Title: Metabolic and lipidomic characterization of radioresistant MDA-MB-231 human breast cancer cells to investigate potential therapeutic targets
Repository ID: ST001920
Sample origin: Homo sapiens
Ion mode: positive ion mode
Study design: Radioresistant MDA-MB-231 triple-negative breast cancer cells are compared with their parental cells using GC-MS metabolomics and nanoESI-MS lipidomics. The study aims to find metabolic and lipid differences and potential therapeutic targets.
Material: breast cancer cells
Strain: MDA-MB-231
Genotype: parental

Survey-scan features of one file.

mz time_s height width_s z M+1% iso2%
627.6 29 1.5e4 2 - - -
643.3 29 1.3e4 2 - - -
843.1 29 1.2e4 9 - - -
688.1 29 1.2e4 1 - - -
632.2 29 1.2e4 1 - - -
565.2 29 1.2e4 2 - - -
586.2 29 1.2e4 4 - - -
621.2 29 1.1e4 2 - - -
536.8 29 1.1e4 2 - - -
849.4 29 1.1e4 1 - - -
1052.7 29 1.0e4 1 - - -
822.8 29 2.1e4 9 - - -
679.9 29 1.7e4 17 - - -
814.4 29 1.7e4 3 - - -
1129.8 29 1.3e4 2 - - -
944.9 29 1.2e4 2 1 80 -
844.2 29 1.2e4 2 - - -
583.1 29 1.1e4 2 - - -
520.5 29 1.1e4 3 - - -
509.7 29 1.0e4 1 - - -
612.9 29 2.0e4 13 - - -
624.7 29 1.7e4 1 - - -
747.1 29 1.7e4 5 - - -
537.2 29 1.6e4 8 - - -
834.4 29 1.6e4 3 - - -
807.4 29 1.6e4 2 - - -
842.4 29 1.5e4 2 - - -
1038.1 29 1.4e4 3 - - -
485.0 29 1.4e4 3 - - -
686.4 29 1.2e4 1 - - -
1073.1 29 9.6e3 1 - - -
754.5 29 1.9e4 9 - - -
833.4 29 1.8e4 4 - - -
809.2 29 1.7e4 8 - - -
591.5 29 1.6e4 2 - - -
1007.0 29 1.4e4 1 - - -
575.6 29 1.4e4 4 - - -
943.9 29 1.2e4 2 - - -
580.9 29 1.1e4 2 - - -
1087.2 29 1.0e4 2 1 84 -
823.4 29 1.8e4 6 - - -
750.3 29 1.8e4 2 - - -
1042.2 29 1.7e4 9 - - -
828.4 29 1.7e4 10 - - -
836.2 29 1.6e4 14 1 60 -
1043.7 29 1.6e4 8 - - -
630.6 29 1.5e4 2 - - -
843.4 29 1.4e4 4 - - -
1129.9 29 1.3e4 1 - - -
944.6 29 1.3e4 2 - - -
676.1 29 1.3e4 3 - - -
657.1 29 1.2e4 3 - - -
662.8 29 1.0e4 1 - - -
1053.8 29 1.9e4 3 - - -
772.4 29 1.8e4 7 1 76 -
812.5 29 1.7e4 2 - - -
813.4 29 1.6e4 5 - - -
522.8 29 1.5e4 6 - - -
1055.2 29 1.3e4 2 - - -
1089.0 29 1.2e4 2 - - -
1097.6 29 1.2e4 1 1 86 -
921.4 29 1.2e4 1 - - -
984.3 29 1.2e4 3 - - -
849.9 29 1.2e4 1 - - -
484.6 29 1.1e4 1 - - -
764.1 29 1.0e4 2 - - -
601.3 29 9.7e3 1 - - -
799.6 29 2.0e4 5 - - -
607.9 29 1.9e4 4 - - -
782.2 29 1.9e4 1 - - -
792.4 29 1.9e4 4 - - -
831.9 29 1.8e4 3 - - -
1072.7 29 1.6e4 7 - - -
1169.5 29 1.5e4 2 1 71 -
647.4 29 1.5e4 2 - - -
769.5 29 1.4e4 1 - - -
692.7 29 1.4e4 9 - - -
1040.4 29 1.4e4 2 - - -
684.0 29 1.4e4 5 - - -
591.1 29 1.4e4 0 - - -
632.5 29 1.3e4 3 - - -
1056.7 29 1.3e4 2 - - -
1053.5 29 1.2e4 2 - - -
646.6 29 1.2e4 1 - - -
781.6 29 1.2e4 2 - - -
705.9 29 1.1e4 2 - - -
630.0 29 1.0e4 2 - - -
655.3 29 9.6e3 1 - - -
1078.0 29 9.5e3 1 - - -
719.8 29 1.9e4 2 - - -
614.7 29 1.8e4 3 - - -
835.4 29 1.7e4 8 - - -
809.6 29 1.6e4 5 - - -
827.9 29 1.3e4 1 - - -
1038.1 29 1.1e4 2 - - -
1085.3 29 1.1e4 1 - - -
1031.3 29 1.1e4 1 - - -
1070.5 29 1.1e4 0 1 105 -
736.6 29 1.1e4 1 - - -
670.0 29 1.0e4 1 - - -
